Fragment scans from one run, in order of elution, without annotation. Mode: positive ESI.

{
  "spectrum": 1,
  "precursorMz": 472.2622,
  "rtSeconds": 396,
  "mz": [84.084, 114.063, 116.074, 129.107, 175.126, 183.161, 209.109, 226.131, 229.080, 244.142, 255.108, 262.150, 269.138, 287.148, 304.183, 339.189, 344.205, 357.196, 375.232, 403.217, 411.218, 447.238],
  "height": [144, 96, 96, 999, 144, 96, 96, 340, 96, 622, 96, 491, 96, 96, 96, 96, 96, 96, 96, 96, 96, 870]
}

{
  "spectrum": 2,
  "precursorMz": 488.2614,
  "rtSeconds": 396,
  "mz": [70.066, 129.109, 141.108, 143.088, 169.106, 173.097, 175.120, 213.122, 226.129, 227.104, 240.144, 244.137, 249.118, 302.150, 323.187, 341.198, 373.239, 397.918, 469.974, 470.248, 472.246, 488.264],
  "height": [89, 60, 89, 30, 149, 89, 60, 60, 119, 60, 182, 60, 60, 60, 60, 89, 60, 60, 60, 149, 60, 999]
}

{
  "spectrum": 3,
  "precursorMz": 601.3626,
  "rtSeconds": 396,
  "mz": [48.007, 70.068, 98.065, 126.060, 195.122, 199.943, 207.151, 213.136, 216.202, 277.175, 277.729, 310.186, 316.179, 317.150, 352.069, 357.198, 376.368, 407.243, 470.279, 486.257, 488.280, 601.371],
  "height": [87, 173, 87, 87, 87, 87, 87, 173, 87, 87, 87, 173, 87, 87, 173, 87, 87, 649, 87, 87, 173, 999]
}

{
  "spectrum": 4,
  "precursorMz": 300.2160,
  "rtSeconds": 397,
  "mz": [42.969, 55.055, 57.074, 70.069, 78.945, 79.053, 81.056, 112.093, 122.074, 136.067, 140.126, 144.107, 149.006, 151.113, 167.045, 172.916, 185.160, 191.013, 191.184, 203.113, 241.164, 242.235],
  "height": [106, 106, 124, 999, 124, 124, 124, 248, 124, 124, 248, 124, 124, 124, 124, 124, 124, 106, 106, 248, 497, 124]
}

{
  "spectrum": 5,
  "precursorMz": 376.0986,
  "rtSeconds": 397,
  "mz": [46.072, 86.099, 102.061, 112.096, 113.061, 123.057, 139.002, 147.122, 148.117, 151.050, 155.020, 164.107, 174.051, 181.075, 193.048, 201.133, 203.839, 214.029, 229.080, 245.091, 255.051, 267.150],
  "height": [333, 666, 666, 666, 333, 999, 333, 333, 333, 333, 333, 666, 333, 333, 333, 666, 333, 333, 333, 333, 666, 333]
}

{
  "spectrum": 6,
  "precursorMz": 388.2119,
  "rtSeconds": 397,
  "mz": [46.070, 70.070, 72.045, 83.051, 84.083, 87.060, 88.041, 100.043, 111.051, 112.087, 113.079, 116.072, 129.056, 175.126, 184.083, 185.087, 212.117, 255.116, 272.148, 289.176, 354.150, 371.187],
  "height": [174, 261, 174, 174, 174, 174, 174, 347, 261, 261, 174, 261, 917, 546, 347, 347, 261, 999, 347, 261, 261, 261]
}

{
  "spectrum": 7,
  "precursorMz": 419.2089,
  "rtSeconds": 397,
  "mz": [57.072, 70.066, 71.088, 85.104, 88.039, 112.090, 115.092, 116.075, 122.074, 130.053, 133.064, 149.030, 158.096, 175.126, 185.104, 212.115, 227.079, 255.121, 273.132, 388.205, 401.202, 419.213],
  "height": [96, 96, 64, 64, 64, 129, 96, 96, 96, 64, 64, 64, 211, 548, 64, 64, 96, 161, 294, 129, 129, 999]
}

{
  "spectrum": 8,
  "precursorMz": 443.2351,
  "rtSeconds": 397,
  "mz": [70.068, 74.060, 86.088, 110.875, 113.071, 116.071, 130.054, 135.059, 142.004, 158.064, 160.074, 175.124, 199.119, 200.245, 210.948, 217.127, 227.117, 273.132, 328.150, 346.156, 419.207, 429.880],
  "height": [498, 166, 166, 166, 166, 332, 166, 166, 166, 166, 166, 332, 332, 166, 166, 498, 829, 332, 663, 332, 999, 498]
}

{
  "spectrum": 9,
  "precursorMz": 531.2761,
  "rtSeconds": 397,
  "mz": [72.077, 85.100, 104.996, 140.018, 168.011, 169.104, 188.097, 190.113, 193.885, 211.999, 213.128, 227.108, 228.916, 234.132, 243.043, 294.134, 312.099, 315.118, 317.202, 389.133, 401.044, 531.278],
  "height": [83, 83, 83, 83, 83, 83, 83, 83, 83, 165, 83, 83, 83, 83, 83, 83, 83, 83, 165, 165, 165, 999]
}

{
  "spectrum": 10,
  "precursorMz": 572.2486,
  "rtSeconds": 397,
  "mz": [70.065, 84.912, 126.055, 129.094, 153.131, 163.066, 184.056, 214.762, 221.052, 225.069, 242.734, 247.082, 276.127, 295.114, 323.134, 323.374, 339.997, 341.091, 345.220, 374.043, 531.281, 535.956],
  "height": [58, 58, 58, 58, 58, 999, 58, 58, 58, 58, 58, 58, 58, 429, 58, 58, 58, 58, 58, 116, 174, 116]
}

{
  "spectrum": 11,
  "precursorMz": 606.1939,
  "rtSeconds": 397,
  "mz": [163.070, 171.080, 179.817, 183.159, 195.784, 211.032, 233.923, 244.181, 245.060, 258.077, 280.135, 292.024, 295.111, 297.371, 303.120, 324.064, 330.088, 417.333, 427.105, 486.139, 502.133, 606.191],
  "height": [34, 374, 68, 34, 34, 34, 34, 34, 34, 68, 34, 34, 34, 34, 34, 34, 68, 68, 68, 102, 170, 999]
}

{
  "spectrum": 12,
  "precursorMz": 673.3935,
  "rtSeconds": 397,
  "mz": [70.066, 80.064, 86.106, 91.050, 102.141, 110.120, 113.053, 136.072, 155.881, 163.156, 191.108, 251.731, 302.042, 329.897, 369.010, 372.173, 384.920, 400.043, 514.082, 629.353, 649.147, 666.416],
  "height": [250, 250, 250, 250, 250, 250, 250, 250, 250, 500, 250, 250, 250, 250, 500, 250, 250, 250, 500, 500, 999, 500]
}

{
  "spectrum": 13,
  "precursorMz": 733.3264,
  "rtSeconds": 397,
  "mz": [103.132, 184.079, 202.087, 207.242, 213.777, 244.286, 264.780, 286.884, 309.327, 344.367, 356.343, 363.012, 375.888, 376.085, 388.072, 391.126, 417.063, 469.276, 470.312, 635.346, 673.399, 673.833],
  "height": [47, 47, 47, 47, 47, 47, 47, 47, 47, 47, 47, 47, 47, 47, 47, 47, 94, 47, 47, 999, 236, 142]
}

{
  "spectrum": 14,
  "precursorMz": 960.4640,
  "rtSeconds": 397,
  "mz": [187.117, 204.095, 274.106, 292.116, 304.200, 366.159, 454.175, 489.283, 507.286, 635.350, 651.315, 657.268, 669.346, 960.464],
  "height": [26, 153, 20, 65, 225, 115, 32, 26, 999, 20, 20, 267, 232, 323]
}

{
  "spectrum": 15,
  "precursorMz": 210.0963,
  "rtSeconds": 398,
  "mz": [57.036, 59.051, 88.083, 93.051, 106.093, 107.998, 110.074, 114.013, 123.014, 130.037, 137.082, 138.097, 143.020, 144.880, 146.072, 149.113, 150.101, 151.020, 151.127, 151.869, 154.127, 207.887],
  "height": [500, 749, 500, 250, 500, 250, 999, 250, 250, 250, 250, 500, 214, 214, 250, 214, 250, 214, 214, 500, 214, 250]
}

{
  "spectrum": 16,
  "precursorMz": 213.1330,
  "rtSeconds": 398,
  "mz": [70.066, 116.075],
  "height": [999, 91]
}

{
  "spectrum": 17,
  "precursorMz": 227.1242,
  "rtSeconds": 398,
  "mz": [70.066, 83.063, 93.047, 95.061, 110.076, 122.074, 156.081, 164.087],
  "height": [31, 48, 37, 77, 999, 91, 122, 44]
}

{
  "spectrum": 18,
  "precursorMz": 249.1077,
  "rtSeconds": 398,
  "mz": [56.053, 58.998, 74.061, 81.045, 83.060, 84.047, 85.029, 87.045, 95.065, 96.077, 102.059, 110.076, 112.038, 116.016, 120.072, 122.074, 130.054, 132.061, 156.084, 164.098, 178.071, 186.084],
  "height": [98, 49, 246, 49, 98, 394, 49, 98, 197, 49, 197, 999, 98, 98, 147, 197, 197, 98, 147, 98, 98, 98]
}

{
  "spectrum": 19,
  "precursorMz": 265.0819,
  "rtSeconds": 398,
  "mz": [42.037, 70.068, 80.051, 81.050, 84.083, 86.099, 122.073, 144.053, 179.874, 196.969, 223.980],
  "height": [31, 31, 31, 77, 31, 31, 999, 294, 31, 46, 118]
}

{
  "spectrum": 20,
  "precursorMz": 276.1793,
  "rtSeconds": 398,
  "mz": [44.050, 56.051, 60.056, 70.066, 71.052, 84.045, 88.076, 97.077, 102.059, 112.087, 115.090, 116.074, 122.077, 130.099, 156.068, 158.101, 175.124, 198.093, 215.122, 241.140, 259.162, 276.181],
  "height": [103, 26, 176, 999, 39, 65, 39, 39, 65, 106, 96, 77, 39, 65, 39, 52, 220, 52, 39, 39, 65, 122]
}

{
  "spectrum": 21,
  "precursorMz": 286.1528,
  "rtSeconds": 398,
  "mz": [46.067, 56.056, 68.051, 70.068, 83.063, 84.081, 85.029, 86.062, 89.071, 91.885, 95.061, 96.017, 98.062, 100.016, 103.043, 107.061, 111.076, 114.058, 129.072, 158.099, 176.074, 189.099],
  "height": [58, 29, 58, 999, 29, 58, 58, 250, 29, 29, 29, 29, 29, 29, 58, 29, 58, 58, 58, 58, 58, 405]
}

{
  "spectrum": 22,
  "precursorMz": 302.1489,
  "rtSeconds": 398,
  "mz": [70.068, 84.044, 86.065, 102.053, 116.075, 127.090, 130.054, 141.111, 156.079, 169.101, 187.086, 199.117, 245.135],
  "height": [999, 37, 37, 37, 56, 249, 37, 56, 56, 37, 56, 37, 37]
}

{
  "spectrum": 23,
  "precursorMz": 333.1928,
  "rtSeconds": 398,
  "mz": [60.045, 70.068, 75.055, 84.084, 101.110, 102.057, 112.044, 123.059, 126.099, 129.107, 130.091, 136.067, 141.109, 147.117, 169.066, 186.132, 187.110, 204.140, 291.175, 297.172, 315.175, 333.195],
  "height": [119, 30, 30, 999, 115, 204, 360, 56, 40, 953, 471, 50, 81, 407, 62, 279, 93, 587, 54, 114, 40, 189]
}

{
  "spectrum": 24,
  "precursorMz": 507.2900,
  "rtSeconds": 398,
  "mz": [60.047, 70.068, 84.089, 87.058, 96.045, 112.042, 126.061, 129.107, 130.094, 138.066, 141.106, 144.068, 147.118, 159.124, 168.068, 186.086, 187.115, 204.098, 297.162, 304.205, 333.180, 507.283],
  "height": [345, 115, 230, 230, 115, 230, 575, 460, 230, 230, 230, 230, 345, 345, 230, 460, 999, 657, 230, 345, 230, 230]
}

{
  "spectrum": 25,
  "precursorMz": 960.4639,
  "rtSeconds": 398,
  "mz": [186.081, 187.111, 204.093, 292.116, 304.202, 366.149, 390.201, 454.175, 507.289, 657.261, 669.346, 960.451],
  "height": [24, 24, 144, 32, 251, 103, 28, 30, 999, 233, 162, 302]
}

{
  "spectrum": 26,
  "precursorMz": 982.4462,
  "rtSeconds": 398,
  "mz": [45.995, 136.001, 204.100, 258.120, 264.008, 274.104, 292.118, 304.195, 330.086, 346.059, 366.162, 390.193, 445.204, 454.178, 507.283, 657.268, 669.336, 675.129, 691.347, 945.493, 960.469, 982.453],
  "height": [9, 9, 18, 9, 9, 9, 9, 36, 9, 9, 18, 9, 9, 18, 317, 62, 75, 27, 36, 18, 93, 999]
}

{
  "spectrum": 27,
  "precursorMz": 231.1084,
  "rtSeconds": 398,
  "mz": [70.069],
  "height": [999]
}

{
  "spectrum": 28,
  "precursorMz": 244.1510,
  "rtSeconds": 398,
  "mz": [56.051, 70.069, 84.083, 98.063, 99.015, 101.110, 116.077, 130.088, 157.101, 185.100],
  "height": [32, 999, 340, 49, 32, 32, 49, 32, 32, 49]
}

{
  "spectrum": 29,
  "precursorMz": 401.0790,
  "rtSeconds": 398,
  "mz": [45.992, 60.044, 70.068, 74.025, 90.060, 97.031, 98.983, 112.090, 115.092, 116.075, 129.112, 130.059, 155.017, 158.096, 175.129, 218.018, 229.061, 234.991, 250.097, 286.175, 304.173, 342.928],
  "height": [83, 83, 330, 83, 83, 83, 330, 83, 165, 248, 165, 83, 999, 165, 165, 165, 165, 165, 165, 165, 248, 165]
}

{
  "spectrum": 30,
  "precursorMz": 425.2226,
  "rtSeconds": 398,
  "mz": [52.962, 70.066, 106.051, 110.071, 112.087, 116.080, 120.084, 152.171, 155.022, 162.027, 167.085, 171.082, 173.030, 185.094, 193.894, 196.061, 213.128, 220.073, 232.762, 245.875, 247.117, 390.184],
  "height": [113, 565, 226, 113, 113, 113, 339, 113, 113, 113, 113, 113, 226, 565, 113, 113, 999, 113, 113, 113, 226, 226]
}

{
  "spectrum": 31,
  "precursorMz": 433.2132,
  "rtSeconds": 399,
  "mz": [42.911, 55.084, 70.068, 72.082, 75.055, 84.047, 100.040, 108.053, 109.097, 122.077, 126.064, 133.065, 135.111, 147.088, 178.871, 186.078, 195.086, 196.827, 204.101, 213.097, 230.123, 433.208],
  "height": [101, 101, 402, 101, 101, 101, 101, 101, 101, 101, 402, 201, 101, 101, 101, 101, 101, 101, 201, 503, 999, 402]
}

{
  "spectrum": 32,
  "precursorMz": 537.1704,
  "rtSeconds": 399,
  "mz": [148.073, 156.081, 177.048, 209.056, 211.083, 229.127, 233.992, 243.051, 258.070, 261.070, 281.058, 282.067, 334.068, 363.081, 415.045, 416.076, 417.255, 421.102, 434.086, 502.127, 504.128, 519.155],
  "height": [144, 144, 288, 288, 433, 288, 288, 288, 433, 288, 433, 288, 999, 288, 288, 288, 288, 721, 288, 288, 288, 930]
}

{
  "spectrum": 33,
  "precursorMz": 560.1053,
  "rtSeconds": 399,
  "mz": [97.032, 136.065, 232.089, 250.102, 348.082, 399.829, 428.052, 460.100, 519.167, 524.085, 542.096, 560.099],
  "height": [50, 999, 38, 25, 779, 25, 215, 25, 25, 63, 25, 50]
}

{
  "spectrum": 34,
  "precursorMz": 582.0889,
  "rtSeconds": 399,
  "mz": [136.067, 175.127, 180.094, 184.082, 200.937, 207.126, 213.043, 215.129, 220.993, 222.029, 225.856, 232.089, 235.006, 250.113, 296.963, 314.981, 348.085, 370.074, 428.066, 450.056, 453.073, 582.086],
  "height": [599, 200, 200, 200, 200, 200, 200, 200, 200, 200, 200, 200, 200, 400, 400, 400, 599, 999, 400, 400, 400, 599]
}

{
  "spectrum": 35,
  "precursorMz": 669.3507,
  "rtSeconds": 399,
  "mz": [43.975, 84.036, 91.110, 126.058, 159.122, 175.792, 186.088, 187.113, 197.036, 204.095, 229.118, 250.086, 282.343, 304.200, 310.009, 336.309, 366.148, 370.042, 371.281, 390.201, 507.283, 669.361],
  "height": [139, 139, 139, 279, 139, 139, 139, 418, 139, 558, 139, 139, 139, 558, 139, 139, 999, 139, 139, 139, 279, 279]
}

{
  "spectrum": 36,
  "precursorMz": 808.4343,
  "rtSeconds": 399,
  "mz": [81.031, 100.886, 117.918, 137.060, 204.093, 244.047, 284.319, 288.882, 304.200, 356.306, 366.162, 402.210, 467.831, 471.434, 518.233, 654.640, 661.013, 661.718, 669.273, 715.405, 790.428, 808.432],
  "height": [15, 15, 15, 15, 30, 15, 15, 15, 15, 15, 15, 15, 15, 15, 15, 15, 15, 15, 15, 15, 45, 999]
}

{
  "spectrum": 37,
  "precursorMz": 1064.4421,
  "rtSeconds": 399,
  "mz": [138.061, 170.015, 175.126, 211.209, 290.887, 304.190, 358.293, 360.160, 379.326, 386.692, 400.245, 470.132, 507.270, 593.226, 611.288, 725.200, 761.239, 773.342, 808.424, 968.438, 1046.426, 1064.447],
  "height": [92, 92, 92, 92, 92, 92, 92, 92, 92, 92, 92, 183, 183, 92, 183, 92, 183, 183, 999, 183, 275, 456]
}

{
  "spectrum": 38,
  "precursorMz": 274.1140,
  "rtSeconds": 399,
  "mz": [44.043, 56.050, 57.055, 70.066, 76.041, 80.050, 82.054, 84.045, 99.058, 102.057, 104.115, 106.092, 107.067, 108.046, 125.074, 135.065, 153.072, 169.070, 171.086, 179.046, 181.067, 199.085],
  "height": [80, 160, 80, 160, 80, 80, 160, 432, 400, 160, 160, 160, 80, 80, 999, 160, 400, 997, 594, 160, 459, 462]
}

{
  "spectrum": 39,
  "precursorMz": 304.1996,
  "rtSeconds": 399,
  "mz": [69.070, 70.068, 71.063, 72.072, 83.072, 84.044, 86.059, 101.018, 129.018, 130.051, 153.074, 156.076, 165.023, 175.027, 184.079, 185.047, 201.035, 211.030, 213.054, 240.053, 274.116, 286.059],
  "height": [133, 266, 133, 133, 133, 999, 133, 266, 266, 398, 266, 266, 531, 266, 531, 266, 266, 398, 266, 664, 266, 266]
}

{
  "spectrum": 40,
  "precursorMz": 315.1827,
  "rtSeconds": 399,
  "mz": [70.070, 84.084, 92.032, 111.076, 112.092, 124.029, 130.088, 139.075, 151.072, 152.949, 175.094, 198.768, 201.041, 202.957, 218.224, 220.242, 220.899, 243.100, 254.939, 256.166, 272.139, 281.084],
  "height": [999, 999, 500, 500, 500, 500, 500, 500, 500, 999, 500, 428, 500, 428, 500, 999, 500, 500, 500, 500, 500, 500]
}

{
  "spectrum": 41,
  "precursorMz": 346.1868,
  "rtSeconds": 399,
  "mz": [70.068, 71.070, 98.987, 102.062, 112.089, 116.074, 129.106, 139.037, 140.006, 141.078, 158.103, 172.069, 173.014, 175.128, 199.018, 199.977, 227.022, 237.033, 271.009, 283.017, 301.027, 328.171],
  "height": [435, 217, 999, 217, 217, 217, 217, 217, 109, 109, 217, 217, 217, 326, 217, 217, 326, 217, 217, 326, 217, 326]
}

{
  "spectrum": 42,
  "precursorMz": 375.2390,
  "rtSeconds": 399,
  "mz": [42.010, 70.064, 73.030, 84.080, 98.984, 110.042, 114.106, 123.048, 127.087, 128.052, 129.106, 130.091, 147.113, 156.061, 158.101, 172.054, 177.067, 183.104, 197.080, 243.095, 335.750, 357.222],
  "height": [250, 250, 250, 250, 250, 999, 250, 250, 250, 500, 500, 749, 250, 250, 250, 250, 250, 250, 500, 500, 500, 500]
}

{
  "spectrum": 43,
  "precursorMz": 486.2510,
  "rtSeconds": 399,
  "mz": [70.068, 104.109, 112.089, 116.074, 129.106, 155.129, 156.083, 175.128, 179.113, 183.121, 215.059, 230.128, 255.119, 258.149, 272.181, 343.192, 354.153, 371.190, 374.062, 389.189, 468.312, 486.248],
  "height": [38, 38, 38, 75, 38, 19, 38, 19, 19, 19, 38, 38, 75, 56, 132, 75, 38, 94, 38, 94, 38, 999]
}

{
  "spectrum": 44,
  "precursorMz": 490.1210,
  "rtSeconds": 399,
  "mz": [72.079, 102.057, 103.075, 125.922, 132.855, 167.042, 184.083, 198.032, 207.108, 213.101, 227.079, 233.067, 243.106, 245.047, 255.114, 258.102, 272.186, 273.158, 287.148, 298.902, 389.203, 486.257],
  "height": [200, 200, 200, 200, 200, 200, 999, 200, 200, 200, 200, 200, 200, 200, 200, 200, 200, 400, 400, 200, 400, 599]
}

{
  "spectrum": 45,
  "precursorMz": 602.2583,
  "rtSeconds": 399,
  "mz": [48.990, 52.050, 72.073, 102.957, 116.984, 156.065, 157.928, 161.930, 187.117, 213.099, 240.107, 258.122, 276.165, 293.747, 327.136, 399.242, 407.246, 408.262, 456.187, 584.266, 585.238, 602.257],
  "height": [81, 81, 81, 81, 81, 81, 161, 81, 81, 81, 81, 161, 161, 161, 999, 161, 161, 161, 242, 161, 161, 888]
}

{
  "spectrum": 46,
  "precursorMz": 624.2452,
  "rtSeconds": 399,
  "mz": [40.015, 40.985, 60.959, 71.071, 97.041, 246.029, 258.115, 295.107, 305.132, 327.120, 369.129, 386.010, 407.189, 411.985, 428.887, 458.420, 469.267, 473.035, 478.172, 496.171, 507.223, 602.374],
  "height": [999, 500, 500, 999, 500, 500, 500, 500, 500, 500, 500, 500, 500, 500, 500, 500, 500, 500, 999, 500, 500, 999]
}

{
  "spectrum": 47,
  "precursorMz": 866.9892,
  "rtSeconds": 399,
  "mz": [86.101, 120.086, 159.156, 189.107, 226.129, 234.128, 251.154, 267.159, 330.083, 336.093, 381.907, 426.989, 451.307, 522.925, 560.080, 580.271, 613.487, 624.244, 642.377, 642.708, 677.125, 681.421],
  "height": [666, 333, 333, 333, 666, 333, 333, 333, 333, 333, 333, 333, 333, 333, 333, 333, 333, 666, 999, 666, 333, 333]
}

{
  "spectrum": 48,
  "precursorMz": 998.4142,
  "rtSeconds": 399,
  "mz": [49.944, 116.033, 173.865, 268.866, 278.243, 316.129, 330.093, 354.156, 359.169, 376.750, 430.338, 463.652, 479.682, 499.379, 866.986, 867.164, 867.333, 867.490, 867.652, 990.377, 990.558, 998.420],
  "height": [151, 151, 151, 151, 151, 151, 151, 151, 151, 151, 151, 151, 151, 151, 303, 454, 454, 454, 303, 303, 303, 999]
}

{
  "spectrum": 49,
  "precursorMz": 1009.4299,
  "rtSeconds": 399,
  "mz": [77.879, 82.053, 86.904, 211.193, 240.959, 260.973, 263.195, 291.948, 307.205, 330.086, 362.335, 368.214, 401.754, 429.176, 486.902, 538.262, 867.164, 867.317, 867.490, 998.407, 998.553, 1009.432],
  "height": [58, 58, 58, 58, 58, 58, 58, 58, 58, 116, 116, 58, 116, 58, 58, 58, 116, 232, 232, 116, 116, 999]
}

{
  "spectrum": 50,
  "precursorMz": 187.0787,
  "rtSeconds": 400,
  "mz": [41.042, 44.966, 56.056, 57.048, 70.071, 76.001, 77.954, 78.104, 79.033, 80.049, 81.046, 84.051, 107.068, 109.068, 112.084, 116.071, 119.950, 124.026, 125.023, 125.873, 130.051, 142.041],
  "height": [333, 285, 285, 285, 666, 285, 333, 285, 333, 285, 285, 999, 333, 333, 285, 285, 285, 285, 285, 285, 333, 666]
}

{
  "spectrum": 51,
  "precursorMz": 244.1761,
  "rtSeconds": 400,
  "mz": [56.050, 70.068, 84.083, 101.110, 112.080, 116.074, 129.104, 130.091, 185.097],
  "height": [36, 46, 999, 27, 27, 91, 36, 27, 27]
}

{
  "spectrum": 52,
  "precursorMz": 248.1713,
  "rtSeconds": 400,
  "mz": [46.056, 56.052, 57.036, 64.093, 67.059, 69.035, 70.065, 73.030, 74.062, 81.075, 84.083, 87.044, 96.073, 97.043, 98.104, 100.075, 116.072, 126.020, 129.101, 130.093, 136.067, 147.118],
  "height": [36, 109, 36, 36, 73, 36, 36, 36, 300, 36, 999, 36, 36, 36, 73, 73, 73, 73, 146, 459, 73, 109]
}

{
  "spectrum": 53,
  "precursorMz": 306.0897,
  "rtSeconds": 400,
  "mz": [56.051, 58.068, 74.062, 76.041, 84.045, 85.040, 92.016, 102.060, 112.043, 113.040, 129.069, 130.053, 131.048, 140.073, 159.083, 169.064, 177.041, 181.069, 185.043, 186.029, 231.052, 243.056],
  "height": [96, 64, 999, 332, 758, 357, 134, 64, 80, 132, 87, 951, 359, 83, 295, 262, 578, 226, 169, 123, 80, 133]
}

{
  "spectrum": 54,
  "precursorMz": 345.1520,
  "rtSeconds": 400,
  "mz": [70.066, 74.060, 84.047, 85.039, 98.990, 106.057, 114.004, 127.095, 130.053, 131.048, 136.068, 137.073, 142.052, 152.036, 155.083, 177.035, 199.022, 209.042, 226.076, 253.040, 310.057, 328.072],
  "height": [811, 272, 182, 182, 182, 182, 182, 182, 363, 182, 182, 182, 182, 182, 182, 182, 454, 182, 272, 272, 999, 454]
}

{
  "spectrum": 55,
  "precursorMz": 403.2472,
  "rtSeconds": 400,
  "mz": [60.060, 70.064, 96.060, 112.115, 116.071, 130.090, 135.060, 152.037, 155.085, 156.112, 158.096, 165.025, 173.093, 175.126, 183.125, 185.081, 199.016, 201.137, 209.036, 219.134, 287.148, 345.108],
  "height": [130, 521, 130, 261, 130, 130, 130, 391, 130, 130, 261, 130, 130, 999, 130, 130, 130, 261, 130, 130, 391, 261]
}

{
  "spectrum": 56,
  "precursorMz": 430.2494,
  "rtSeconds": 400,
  "mz": [70.071, 84.084, 116.075, 122.074, 123.078, 129.106, 130.053, 147.083, 155.085, 156.067, 157.067, 169.106, 186.132, 258.118, 279.146, 284.134, 297.170, 300.128, 301.124, 315.178, 333.193, 386.109],
  "height": [69, 103, 137, 137, 103, 790, 34, 103, 69, 103, 69, 69, 999, 69, 103, 69, 357, 69, 69, 213, 69, 69]
}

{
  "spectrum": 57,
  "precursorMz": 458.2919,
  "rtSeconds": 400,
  "mz": [84.084, 110.074, 112.086, 116.077, 120.086, 129.106, 147.115, 157.110, 169.139, 186.132, 197.115, 244.175, 265.968, 325.252, 335.217, 343.192, 346.051, 353.241, 354.232, 440.290, 441.266, 458.287],
  "height": [68, 68, 68, 102, 102, 136, 68, 102, 68, 68, 102, 171, 68, 68, 68, 136, 214, 68, 68, 102, 189, 999]
}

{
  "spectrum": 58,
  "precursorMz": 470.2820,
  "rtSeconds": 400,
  "mz": [70.065, 111.045, 116.074, 128.075, 129.104, 142.054, 159.085, 162.077, 179.121, 208.080, 213.132, 256.098, 284.139, 291.094, 295.102, 323.096, 337.209, 355.212, 386.126, 434.145, 458.293, 470.276],
  "height": [110, 28, 110, 55, 282, 55, 28, 28, 28, 28, 999, 55, 55, 55, 185, 55, 110, 83, 83, 55, 138, 137]
}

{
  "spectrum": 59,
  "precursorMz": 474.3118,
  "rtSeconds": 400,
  "mz": [70.068, 74.060, 84.084, 116.072, 129.104, 143.130, 171.121, 189.161, 212.144, 213.136, 230.158, 244.179, 251.123, 265.160, 281.181, 282.150, 287.158, 323.185, 341.198, 355.222, 359.220, 474.310],
  "height": [84, 34, 51, 34, 958, 34, 34, 84, 51, 51, 228, 51, 34, 34, 34, 34, 34, 146, 34, 34, 34, 999]
}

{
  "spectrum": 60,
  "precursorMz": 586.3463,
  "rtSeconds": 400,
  "mz": [70.069, 72.960, 129.106, 143.125, 148.054, 169.101, 174.823, 213.097, 230.158, 233.073, 283.183, 298.154, 323.177, 346.161, 364.419, 386.256, 426.803, 439.214, 440.246, 457.313, 474.316, 474.773],
  "height": [201, 201, 201, 201, 201, 402, 201, 201, 201, 201, 201, 201, 201, 201, 201, 603, 201, 201, 201, 201, 999, 402]
}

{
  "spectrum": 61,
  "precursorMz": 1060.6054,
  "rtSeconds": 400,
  "mz": [73.987, 286.023, 290.068, 351.381, 355.132, 386.228, 436.808, 530.284, 544.984, 549.372, 586.336, 666.652, 699.877, 708.372, 708.910, 710.820, 710.981, 838.334, 999.104, 1042.068, 1057.290, 1060.605],
  "height": [45, 45, 45, 45, 45, 45, 45, 45, 45, 45, 136, 45, 45, 39, 39, 39, 39, 45, 45, 45, 45, 999]
}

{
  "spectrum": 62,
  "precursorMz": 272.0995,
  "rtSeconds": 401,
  "mz": [60.055, 70.066, 71.031, 75.029, 96.045, 99.057, 104.072, 110.074, 111.051, 112.087, 116.069, 123.065, 128.009, 133.052, 151.055, 153.070, 154.996, 175.129, 179.047, 181.995, 197.058, 213.140],
  "height": [253, 999, 127, 380, 127, 127, 127, 127, 127, 127, 380, 253, 127, 127, 507, 380, 127, 253, 253, 253, 253, 253]
}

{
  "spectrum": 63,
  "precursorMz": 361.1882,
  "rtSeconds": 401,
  "mz": [56.053, 70.065, 84.084, 88.041, 92.045, 100.044, 101.107, 112.095, 122.079, 129.106, 130.090, 147.117, 197.068, 209.105, 215.077, 226.127, 227.113, 244.144, 245.126, 262.148, 271.838, 283.164],
  "height": [69, 69, 999, 500, 69, 172, 103, 103, 69, 750, 622, 586, 69, 103, 69, 103, 103, 69, 69, 172, 69, 69]
}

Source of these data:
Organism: Homo sapiens
Mass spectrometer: ABI Sciex 6600 TripleTOF
Run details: material: breast cancer cells; strain: MCF-7; genotype: wild type; chromatography: Reversed phase; ACQUITY UPLC BEH Amide (100 x 2.1mm,1.7um); sample source: MCF-7 cell
Dataset: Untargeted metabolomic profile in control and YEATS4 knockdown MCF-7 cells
